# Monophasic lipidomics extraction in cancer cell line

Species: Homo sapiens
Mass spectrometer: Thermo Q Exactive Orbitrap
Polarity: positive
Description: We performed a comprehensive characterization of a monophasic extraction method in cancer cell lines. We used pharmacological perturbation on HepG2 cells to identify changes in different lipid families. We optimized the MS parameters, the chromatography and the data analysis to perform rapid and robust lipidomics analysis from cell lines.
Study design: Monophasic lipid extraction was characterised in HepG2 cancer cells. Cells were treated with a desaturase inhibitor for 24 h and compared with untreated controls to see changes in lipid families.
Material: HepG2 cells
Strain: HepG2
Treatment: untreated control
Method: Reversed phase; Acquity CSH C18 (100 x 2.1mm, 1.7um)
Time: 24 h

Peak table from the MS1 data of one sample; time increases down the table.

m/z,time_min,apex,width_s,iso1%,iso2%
1021.3451,0.55,5.7e6,6,-,-
857.2834,0.55,5.5e6,7,-,-
680.4281,0.55,5.3e6,6,-,-
840.8975,0.56,6.1e6,5,-,-
1020.9157,0.56,6.1e6,3,-,-
739.4627,0.56,6.1e6,7,-,-
863.5362,0.56,6.0e6,5,-,-
1002.6194,0.56,6.0e6,6,-,-
744.4662,0.56,6.0e6,6,-,-
1027.2038,0.56,5.9e6,3,-,-
671.7225,0.56,5.9e6,6,-,-
710.1117,0.56,5.9e6,4,-,-
965.0273,0.56,5.8e6,5,-,-
739.5736,0.56,5.8e6,5,-,-
780.2375,0.56,5.8e6,5,-,-
851.9047,0.56,5.8e6,5,-,-
744.2432,0.56,5.7e6,4,-,-
763.4774,0.56,5.7e6,5,-,-
1151.2062,0.56,5.6e6,5,224,-
945.2971,0.56,5.5e6,5,-,-
970.4572,0.56,5.5e6,4,-,-
862.5361,0.56,5.4e6,5,-,-
1027.4886,0.56,5.4e6,6,-,-
1040.0706,0.56,5.3e6,5,-,-
1015.1980,0.56,5.3e6,3,-,-
868.0388,0.56,5.2e6,3,-,-
663.0174,0.56,5.2e6,5,-,-
890.4277,0.56,5.2e6,4,-,-
1188.0625,0.56,5.2e6,5,124,-
873.6679,0.56,5.2e6,5,-,-
764.0328,0.56,5.1e6,4,-,-
724.8986,0.56,5.0e6,5,-,-
632.3041,0.56,5.0e6,6,-,-
1027.3485,0.56,5.0e6,6,-,-
971.3155,0.56,5.0e6,4,-,-
654.2125,0.56,5.0e6,5,-,-
749.2459,0.56,4.8e6,3,-,-
1188.5628,0.56,4.7e6,6,-,-
995.6144,0.56,4.7e6,5,-,-
1115.6869,0.56,4.6e6,6,-,-
685.0306,0.56,4.6e6,6,-,-
680.5277,0.56,4.6e6,6,-,-
1165.8823,0.56,4.6e6,5,226,-
818.8852,0.56,4.5e6,5,-,-
933.5792,0.56,4.5e6,5,-,-
739.3518,0.56,4.4e6,5,-,-
658.6153,0.56,4.4e6,5,-,-
773.8167,0.56,4.3e6,3,-,-
890.1772,0.56,4.3e6,4,-,-
774.6091,0.58,6.1e6,5,-,-
632.3999,0.58,6.0e6,6,-,-
649.8102,0.58,6.0e6,5,-,-
1052.6485,0.58,6.0e6,5,-,-
768.9803,0.58,6.0e6,4,-,-
649.7102,0.58,5.9e6,5,-,-
975.1021,0.58,5.9e6,4,202,-
873.5422,0.58,5.7e6,5,-,-
641.0050,0.58,5.7e6,5,-,-
967.7652,0.58,5.5e6,4,191,-
758.0991,0.58,5.5e6,5,-,-
924.0731,0.58,5.4e6,4,-,-
1077.6635,0.58,5.4e6,6,311,-
636.5002,0.58,5.4e6,7,-,-
1184.1268,0.58,5.3e6,4,-,-
763.6015,0.58,5.2e6,4,-,-
838.6648,0.58,5.2e6,4,-,-
640.8044,0.58,5.1e6,5,-,-
658.5146,0.58,5.1e6,6,-,-
662.9172,0.58,5.1e6,6,-,-
977.6049,0.58,5.0e6,4,-,-
1113.8852,0.58,5.0e6,4,-,-
627.6968,0.58,4.8e6,5,-,-
788.4922,0.58,4.7e6,7,-,-
1096.6766,0.58,4.7e6,5,-,-
1105.2792,0.58,4.6e6,4,-,-
676.4260,0.58,4.6e6,6,-,-
754.2501,0.60,5.8e6,5,-,-
1148.9062,0.60,4.8e6,4,-,-
317.9864,0.67,6.2e5,5,-,-
241.1552,0.67,5.6e5,5,-,-
271.9655,0.69,5.7e6,4,-,-
287.2448,0.69,3.8e6,8,15,-
431.9967,0.69,2.7e6,5,-,-
261.1313,0.69,2.4e6,5,-,-
324.8088,0.69,2.3e6,4,-,-
242.1004,0.69,2.0e6,5,-,-
266.1392,0.69,1.9e6,5,-,-
273.9625,0.69,1.9e6,4,-,-
329.9242,0.69,1.8e6,4,-,-
305.1577,0.69,1.7e6,5,-,-
393.2103,0.69,1.6e6,4,-,-
349.1840,0.69,1.6e6,5,-,-
274.8819,0.69,1.6e6,4,-,-
489.9558,0.69,1.3e6,4,-,-
437.2367,0.69,1.2e6,4,-,-
481.2632,0.69,1.0e6,4,-,-
331.9212,0.69,1.0e6,4,-,-
249.9835,0.69,9.9e5,4,-,-
433.9934,0.69,9.4e5,5,-,-
491.9526,0.69,9.4e5,4,-,-
